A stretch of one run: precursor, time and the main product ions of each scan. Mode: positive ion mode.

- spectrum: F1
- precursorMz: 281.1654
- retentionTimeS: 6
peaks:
(121.0256, 3)
(122.0325, 3)
(149.0225, 57)
(150.0260, 88)
(151.0275, 100)
(205.0852, 5)
(206.0896, 9)
(207.0907, 19)
(281.1643, 32)

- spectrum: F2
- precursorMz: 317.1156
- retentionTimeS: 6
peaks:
(67.0534, 3)
(88.1127, 11)
(98.9754, 9)
(102.0905, 4)
(128.9520, 3)
(154.9359, 5)
(196.9147, 3)
(196.9484, 7)
(197.9122, 3)
(210.9953, 4)
(214.9571, 3)
(215.1103, 3)
(243.2084, 3)
(254.9737, 3)
(256.9619, 84)
(258.1682, 3)
(264.2507, 4)
(274.9695, 5)
(282.2466, 10)
(300.2595, 5)
(317.1179, 100)

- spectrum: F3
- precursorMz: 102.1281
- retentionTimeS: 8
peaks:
(60.0452, 100)
(60.0817, 19)
(102.1248, 71)

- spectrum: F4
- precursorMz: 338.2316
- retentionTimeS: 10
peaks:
(59.0627, 100)
(60.0649, 19)
(60.0827, 27)
(84.0816, 5)
(149.0208, 6)
(192.9096, 3)
(254.1518, 7)
(255.1385, 5)
(256.9670, 6)
(279.0822, 4)
(279.0988, 5)
(279.1532, 5)
(279.1643, 4)
(280.0942, 10)
(296.1555, 6)
(296.1968, 13)
(303.1405, 3)
(321.2025, 4)
(321.2418, 12)

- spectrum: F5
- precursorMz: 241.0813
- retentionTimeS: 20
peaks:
(98.9723, 100)
(102.1233, 8)
(120.0067, 6)
(123.0524, 4)
(128.0837, 4)
(136.0760, 6)
(139.9971, 63)
(151.9787, 6)
(158.9930, 17)
(159.0269, 13)
(180.9674, 6)
(181.0240, 4)
(182.0456, 6)
(195.0202, 4)
(196.0603, 3)
(199.1014, 6)
(200.0145, 18)
(200.0522, 9)
(223.1179, 6)
(224.0496, 8)
(224.0792, 4)
(224.0894, 4)

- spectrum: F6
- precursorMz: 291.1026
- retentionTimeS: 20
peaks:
(116.0153, 9)
(130.0860, 3)
(142.0694, 7)
(144.0121, 5)
(156.0471, 6)
(159.0270, 16)
(162.0214, 11)
(162.0734, 4)
(170.0634, 4)
(184.0407, 4)
(188.0757, 4)
(198.9721, 11)
(245.0948, 71)
(273.0612, 3)
(273.0923, 9)
(273.1255, 2)
(274.1411, 4)
(291.0998, 100)

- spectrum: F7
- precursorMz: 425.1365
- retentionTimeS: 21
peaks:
(96.9225, 31)
(112.8955, 99)
(114.8916, 36)
(150.9762, 15)
(160.0415, 14)
(166.9496, 24)
(201.9337, 11)
(202.9692, 13)
(214.8327, 12)
(244.7859, 39)
(260.9269, 100)
(268.8271, 28)
(284.9729, 27)
(290.7673, 14)
(290.9411, 15)
(292.8737, 19)
(292.9787, 10)
(296.0725, 12)
(306.7376, 13)
(306.9134, 19)
(306.9892, 25)
(307.0066, 14)
(307.0422, 30)
(308.7376, 11)
(308.9096, 22)
(318.7201, 50)
(371.7149, 12)
(389.0005, 23)

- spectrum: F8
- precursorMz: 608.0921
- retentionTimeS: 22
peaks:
(112.8941, 92)
(114.8936, 58)
(165.9624, 24)
(166.9494, 49)
(176.0072, 43)
(191.9795, 52)
(192.0157, 25)
(195.9756, 20)
(201.9333, 25)
(222.0112, 27)
(237.9889, 24)
(268.8309, 23)
(280.0879, 72)
(292.8764, 28)
(296.0680, 100)
(297.0704, 28)
(309.9499, 21)
(319.9607, 21)
(361.9587, 27)
(386.0108, 20)
(449.9013, 20)
(509.9296, 21)
(509.9702, 20)
(510.0028, 25)
(525.7933, 19)
(547.7894, 24)
(547.8823, 25)
(591.3531, 26)

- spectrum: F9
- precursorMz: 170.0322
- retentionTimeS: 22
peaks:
(93.0606, 1)
(111.0913, 1)
(134.0585, 6)
(152.0205, 32)
(152.0690, 9)
(170.0314, 100)

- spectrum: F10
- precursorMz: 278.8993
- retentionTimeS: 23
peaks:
(112.8950, 3)
(114.8927, 85)
(121.0277, 4)
(136.9395, 4)
(149.0230, 100)
(166.9493, 8)
(205.0843, 13)
(278.8984, 24)

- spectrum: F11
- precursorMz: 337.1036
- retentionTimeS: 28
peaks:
(59.0617, 3)
(96.9297, 1)
(112.8959, 1)
(136.9380, 2)
(138.9377, 3)
(140.9393, 1)
(159.1189, 1)
(164.0712, 1)
(164.0807, 2)
(180.0106, 1)
(236.9189, 2)
(238.9083, 1)
(238.9225, 1)
(238.9880, 2)
(239.0784, 1)
(239.0988, 1)
(254.0409, 1)
(255.0210, 4)
(255.0654, 3)
(255.0999, 7)
(277.0362, 1)
(277.0845, 1)
(277.1171, 2)
(277.1584, 1)
(279.0845, 2)
(301.2261, 1)
(302.1540, 1)
(337.1055, 100)

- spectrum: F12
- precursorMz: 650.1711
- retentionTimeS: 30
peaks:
(425.1421, 10)
(426.1414, 8)
(454.1799, 6)
(552.1991, 100)
(589.9443, 3)
(590.1563, 86)

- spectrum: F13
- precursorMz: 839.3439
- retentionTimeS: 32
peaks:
(425.1358, 42)
(453.1666, 100)
(839.3407, 15)

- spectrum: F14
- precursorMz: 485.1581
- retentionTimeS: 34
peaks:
(71.0616, 17)
(99.0914, 2)
(135.0764, 1)
(425.1175, 1)
(425.1409, 1)
(467.2862, 1)
(468.3313, 1)
(485.1517, 100)

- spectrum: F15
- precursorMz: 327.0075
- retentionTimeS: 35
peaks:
(98.9842, 100)
(152.0645, 4)
(174.9896, 66)
(250.9991, 58)
(267.0192, 3)
(292.1934, 4)
(327.0084, 98)

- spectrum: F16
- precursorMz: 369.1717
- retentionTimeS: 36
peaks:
(59.0605, 2)
(79.0557, 1)
(88.1094, 1)
(95.0865, 2)
(104.9958, 1)
(105.0685, 5)
(123.1188, 1)
(128.0647, 3)
(133.0648, 5)
(157.0928, 2)
(159.0822, 1)
(207.9932, 2)
(224.0984, 3)
(239.0824, 1)
(286.9651, 3)
(287.1352, 11)
(295.1306, 2)
(308.9838, 1)
(309.1551, 3)
(309.1724, 3)
(327.9710, 1)
(333.2450, 9)
(334.2839, 1)
(351.2144, 3)
(351.2349, 8)
(352.2472, 4)
(369.1689, 100)

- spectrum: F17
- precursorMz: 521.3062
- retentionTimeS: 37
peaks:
(235.0567, 1)
(343.2010, 1)
(437.1924, 1)
(438.1869, 2)
(439.1988, 11)
(453.1649, 24)
(459.1688, 2)
(459.1859, 1)
(521.3078, 100)

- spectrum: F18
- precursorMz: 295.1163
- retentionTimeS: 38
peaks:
(105.0702, 8)
(123.0799, 4)
(127.0457, 5)
(131.0896, 4)
(133.0645, 67)
(136.9448, 8)
(137.0960, 5)
(145.1046, 3)
(147.0818, 5)
(149.0207, 16)
(151.0758, 4)
(159.1120, 5)
(161.0979, 4)
(162.0976, 4)
(204.1069, 9)
(205.0910, 3)
(212.0430, 3)
(221.1176, 8)
(222.1219, 5)
(235.0481, 6)
(239.1264, 12)
(249.2262, 6)
(277.0977, 8)
(277.1476, 19)
(277.1896, 6)
(277.2156, 19)
(278.2092, 5)
(295.1205, 100)

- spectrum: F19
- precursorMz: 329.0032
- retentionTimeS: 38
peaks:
(80.9749, 7)
(98.9850, 100)
(174.9918, 40)
(176.9877, 21)
(251.0016, 26)
(252.9973, 39)
(294.2042, 4)
(329.0057, 94)

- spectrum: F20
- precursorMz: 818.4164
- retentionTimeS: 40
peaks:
(119.0844, 9)
(281.1362, 5)
(387.1898, 24)
(404.2108, 10)
(415.2115, 100)
(432.2381, 43)
(818.4218, 34)

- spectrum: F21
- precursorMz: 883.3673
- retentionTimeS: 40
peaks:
(453.1672, 100)
(469.1616, 26)
(883.3652, 25)

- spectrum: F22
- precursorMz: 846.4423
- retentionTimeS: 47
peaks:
(119.0853, 8)
(281.1371, 6)
(415.2113, 100)
(432.2384, 31)
(846.4430, 19)

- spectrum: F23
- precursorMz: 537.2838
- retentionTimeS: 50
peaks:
(123.0908, 1)
(282.0548, 1)
(415.2129, 1)
(437.1863, 1)
(439.2018, 1)
(453.1657, 4)
(454.1791, 1)
(455.1670, 13)
(475.1500, 10)
(477.1526, 3)
(520.2384, 1)
(537.2822, 100)

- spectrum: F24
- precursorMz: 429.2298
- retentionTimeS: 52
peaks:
(59.0624, 12)
(83.0499, 5)
(119.0853, 26)
(133.0646, 9)
(133.0999, 16)
(175.0164, 5)
(257.0563, 8)
(286.1362, 4)
(313.1198, 82)
(331.1300, 3)
(369.1831, 100)
(411.2879, 4)
(412.2890, 4)

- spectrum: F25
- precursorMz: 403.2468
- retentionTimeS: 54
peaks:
(59.0630, 2)
(133.0640, 65)
(134.0669, 43)
(171.1164, 2)
(172.1186, 3)
(236.1336, 3)
(251.1275, 36)
(252.1297, 45)
(340.1938, 3)
(347.1002, 2)
(365.2724, 3)
(367.2805, 4)
(386.2046, 33)
(403.2474, 100)

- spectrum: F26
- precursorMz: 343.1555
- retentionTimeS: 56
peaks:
(105.0339, 25)
(163.0742, 100)
(227.0447, 5)
(263.1410, 4)
(302.1440, 28)

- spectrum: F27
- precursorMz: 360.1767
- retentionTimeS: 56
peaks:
(105.0335, 19)
(163.0748, 100)
(343.1541, 27)

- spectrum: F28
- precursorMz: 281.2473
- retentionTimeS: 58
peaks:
(65.0408, 4)
(105.0697, 5)
(121.0292, 5)
(122.0314, 3)
(123.0313, 4)
(133.0653, 30)
(135.0795, 6)
(149.0219, 54)
(150.0259, 75)
(151.0270, 100)
(205.0825, 3)
(206.0842, 5)
(207.0899, 26)
(235.2474, 3)
(245.2240, 4)
(263.2382, 7)
(281.2489, 17)

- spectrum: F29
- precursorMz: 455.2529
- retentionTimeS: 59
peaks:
(59.0623, 16)
(119.0861, 1)
(135.0787, 1)
(177.1335, 1)
(373.1172, 1)
(383.3329, 1)
(384.3211, 1)
(384.3400, 2)
(395.1308, 1)
(395.2416, 1)
(402.3306, 1)
(402.3546, 1)
(414.2652, 1)
(420.3447, 1)
(438.3546, 2)
(453.7339, 1)
(455.2512, 100)

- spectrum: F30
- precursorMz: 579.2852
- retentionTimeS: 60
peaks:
(195.0004, 4)
(301.1404, 100)
(579.2775, 62)

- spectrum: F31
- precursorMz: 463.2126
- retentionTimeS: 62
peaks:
(59.0624, 12)
(119.0902, 2)
(120.0901, 1)
(184.0782, 3)
(185.1117, 1)
(224.1007, 2)
(247.2090, 2)
(288.8106, 2)
(329.1149, 1)
(342.0290, 5)
(359.1955, 1)
(365.1370, 1)
(381.2159, 3)
(386.1896, 6)
(403.1460, 6)
(403.1739, 2)
(403.2249, 2)
(422.1726, 7)
(422.1887, 2)
(427.3135, 1)
(430.0851, 7)
(446.1227, 10)
(446.1933, 5)
(446.2372, 5)
(446.3483, 2)
(463.2169, 100)

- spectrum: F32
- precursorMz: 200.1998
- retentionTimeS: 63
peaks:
(54.9878, 6)
(98.9751, 91)
(102.0896, 3)
(140.0006, 22)
(158.9992, 4)
(159.0326, 13)
(200.2003, 100)

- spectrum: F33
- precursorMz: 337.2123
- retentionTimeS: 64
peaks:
(59.0624, 78)
(133.0660, 7)
(201.0398, 5)
(216.9492, 3)
(279.0925, 4)
(337.2144, 100)

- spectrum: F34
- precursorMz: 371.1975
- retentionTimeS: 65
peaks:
(59.0623, 73)
(157.1016, 3)
(175.0200, 3)
(268.2619, 17)
(275.2758, 2)
(315.1360, 8)
(354.1916, 3)
(371.1972, 100)

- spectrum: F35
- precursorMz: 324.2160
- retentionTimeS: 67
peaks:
(57.0721, 2)
(92.0233, 3)
(92.0352, 1)
(101.0569, 1)
(139.0141, 1)
(149.0214, 31)
(195.0685, 2)
(205.0826, 8)
(223.1036, 4)
(226.0634, 1)
(241.1086, 2)
(265.1453, 6)
(271.2112, 1)
(279.0930, 7)
(279.1601, 38)
(282.1799, 4)
(289.2196, 7)
(306.2404, 2)
(307.1866, 5)
(307.2273, 5)
(307.2540, 6)
(324.2206, 100)

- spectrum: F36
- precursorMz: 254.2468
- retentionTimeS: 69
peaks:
(55.0245, 3)
(56.0537, 4)
(71.0491, 6)
(84.0809, 1)
(110.1072, 8)
(125.0647, 4)
(125.1073, 1)
(127.0845, 7)
(151.0926, 1)
(161.1103, 3)
(163.0734, 2)
(171.1114, 2)
(177.1635, 19)
(181.1230, 3)
(212.1236, 19)
(212.1627, 7)
(236.1348, 6)
(236.2337, 8)
(237.1122, 8)
(237.1650, 32)
(237.1825, 7)
(239.1472, 8)
(254.2469, 100)

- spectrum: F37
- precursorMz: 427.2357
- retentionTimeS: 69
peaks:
(59.0627, 23)
(88.1131, 2)
(89.1154, 1)
(119.0883, 1)
(286.2496, 3)
(315.1706, 3)
(315.1913, 1)
(329.1186, 4)
(344.9780, 1)
(367.2290, 1)
(369.3458, 1)
(385.1642, 1)
(385.1815, 2)
(385.2057, 1)
(409.2402, 1)
(409.3202, 1)
(410.2559, 1)
(427.2365, 100)

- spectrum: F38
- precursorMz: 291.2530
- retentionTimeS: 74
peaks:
(57.0705, 3)
(71.0835, 3)
(85.1048, 5)
(89.0615, 35)
(109.1035, 3)
(133.0642, 6)
(133.0812, 3)
(133.0952, 7)
(149.0246, 7)
(151.0958, 72)
(159.1150, 8)
(186.0924, 6)
(193.0910, 3)
(231.1819, 3)
(241.1495, 4)
(256.1746, 19)
(263.2094, 6)
(273.2269, 5)
(274.1455, 9)
(274.1837, 49)
(291.2495, 100)

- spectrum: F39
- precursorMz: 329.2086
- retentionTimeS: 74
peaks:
(80.9769, 1)
(98.9829, 5)
(174.9899, 1)
(176.9938, 1)
(196.1380, 1)
(209.0947, 1)
(251.0003, 3)
(252.2067, 1)
(252.9877, 1)
(252.9999, 3)
(256.1649, 1)
(266.2110, 2)
(268.2611, 19)
(294.2092, 1)
(312.1487, 1)
(312.2597, 1)
(329.2091, 100)

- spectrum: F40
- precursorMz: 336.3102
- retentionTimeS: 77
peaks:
(57.0737, 1)
(59.0666, 1)
(89.0566, 2)
(109.0615, 2)
(113.0566, 2)
(133.0347, 2)
(151.0920, 6)
(151.1089, 3)
(165.0927, 1)
(181.1028, 4)
(195.1220, 7)
(196.1288, 2)
(216.9505, 4)
(235.0665, 2)
(248.9974, 2)
(278.1704, 2)
(278.1893, 1)
(291.2357, 2)
(291.2622, 6)
(295.1436, 2)
(295.1703, 2)
(301.1754, 2)
(301.2113, 4)
(319.2094, 6)
(319.2435, 4)
(319.2611, 2)
(319.2900, 9)
(336.3064, 100)

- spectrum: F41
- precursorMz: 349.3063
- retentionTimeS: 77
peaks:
(59.0624, 100)
(71.0581, 3)
(71.0633, 9)
(135.0898, 3)
(145.1050, 3)
(147.0754, 3)
(149.0193, 7)
(205.0866, 5)
(223.1172, 8)
(244.8837, 4)
(247.0325, 11)
(247.9317, 4)
(266.1194, 9)
(296.9163, 8)
(313.2872, 6)
(314.9307, 6)
(332.2498, 3)

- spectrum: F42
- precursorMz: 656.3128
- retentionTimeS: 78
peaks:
(509.1447, 5)
(565.2115, 35)
(583.2056, 9)
(600.2522, 3)
(621.2722, 100)
(639.2776, 34)
(656.3118, 46)

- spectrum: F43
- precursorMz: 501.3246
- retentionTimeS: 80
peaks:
(59.0624, 39)
(86.0726, 3)
(122.0710, 100)
(126.0341, 4)
(361.2781, 10)
(380.2611, 95)
(419.1889, 15)

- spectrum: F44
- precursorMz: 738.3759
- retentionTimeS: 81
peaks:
(139.0182, 1)
(156.0433, 2)
(184.0312, 1)
(184.0768, 2)
(309.1695, 1)
(333.1046, 1)
(339.2911, 16)
(425.2430, 2)
(519.4151, 2)
(555.3527, 2)
(560.3308, 6)
(597.3829, 3)
(678.1614, 3)
(678.2249, 3)
(679.3685, 5)
(694.4647, 2)
(695.3342, 9)
(695.3603, 3)
(702.2115, 2)
(720.4419, 1)
(720.4646, 3)
(736.0331, 2)
(738.3743, 100)

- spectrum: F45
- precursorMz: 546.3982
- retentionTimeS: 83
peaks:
(89.0597, 5)
(121.0636, 3)
(124.9984, 4)
(133.0843, 8)
(165.0916, 5)
(177.1133, 6)
(184.0737, 100)
(247.2080, 8)
(291.2320, 14)
(315.1744, 3)
(403.2338, 17)
(485.2035, 5)
(485.3376, 3)
(528.3419, 6)
(529.3742, 79)

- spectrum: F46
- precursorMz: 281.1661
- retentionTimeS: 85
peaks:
(122.0326, 4)
(123.0366, 5)
(149.0230, 61)
(150.0255, 84)
(151.0271, 100)
(197.1164, 4)
(205.0835, 5)
(206.0853, 11)
(207.0917, 24)
(281.1639, 32)

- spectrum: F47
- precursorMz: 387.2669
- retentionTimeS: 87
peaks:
(59.0616, 1)
(116.0166, 1)
(116.0538, 1)
(130.0515, 1)
(162.0176, 2)
(173.1268, 2)
(177.0270, 1)
(226.2517, 8)
(241.1926, 1)
(267.1628, 19)
(267.2100, 1)
(268.1635, 2)
(284.2498, 28)
(301.1423, 1)
(313.1296, 2)
(327.0804, 2)
(327.1787, 7)
(329.3193, 3)
(331.1288, 2)
(369.2788, 2)
(370.1226, 2)
(370.2034, 1)
(370.2460, 6)
(387.2663, 100)

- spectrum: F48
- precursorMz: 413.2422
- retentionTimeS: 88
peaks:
(59.0624, 100)
(88.1096, 7)
(119.0850, 11)
(129.0490, 6)
(133.0639, 47)
(135.0766, 5)
(171.1213, 3)
(184.0712, 9)
(209.0836, 4)
(235.1605, 8)
(252.1966, 28)
(279.1271, 34)
(301.1389, 20)
(312.2123, 37)
(353.0198, 5)
(353.2612, 10)
(368.3234, 15)
(372.2749, 8)
(395.3374, 8)
(396.3160, 8)
(396.3418, 12)

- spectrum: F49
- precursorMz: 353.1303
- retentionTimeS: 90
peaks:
(59.0618, 1)
(74.0972, 2)
(75.1000, 2)
(84.0828, 1)
(85.0302, 1)
(127.0844, 2)
(133.0651, 2)
(133.0992, 1)
(137.0962, 1)
(161.1058, 1)
(166.0935, 1)
(185.1281, 1)
(196.1393, 1)
(203.1505, 1)
(252.1690, 1)
(252.1780, 1)
(252.1956, 1)
(270.1166, 1)
(271.1522, 1)
(293.1563, 1)
(293.2225, 1)
(311.1769, 1)
(312.1988, 1)
(312.2175, 1)
(335.1893, 1)
(335.2632, 2)
(336.2812, 2)
(353.1312, 100)

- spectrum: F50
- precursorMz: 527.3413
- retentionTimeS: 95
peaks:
(122.0696, 27)
(126.0358, 2)
(406.2768, 27)
(484.2501, 1)
(510.4038, 3)
(527.3394, 100)

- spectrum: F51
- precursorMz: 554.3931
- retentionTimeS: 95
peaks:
(184.0714, 11)
(365.3040, 4)
(478.3262, 7)
(496.3361, 100)
(554.3909, 15)

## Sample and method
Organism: Homo sapiens
Sample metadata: dose: 200 µM oleate for 24 h; strain: HuH-7_Lok; genotype: PNPLA3 knockdown (shRNA); treatment: BSA-oleate; material: HuH-7_Lok liver cell line cells; medium: delipidated serum DMEM
Project: Metabolomics Workbench ST000679 - GNPS - Functional genomics study on Non Alcoholic fatty liver disease (NAFLD) - part II
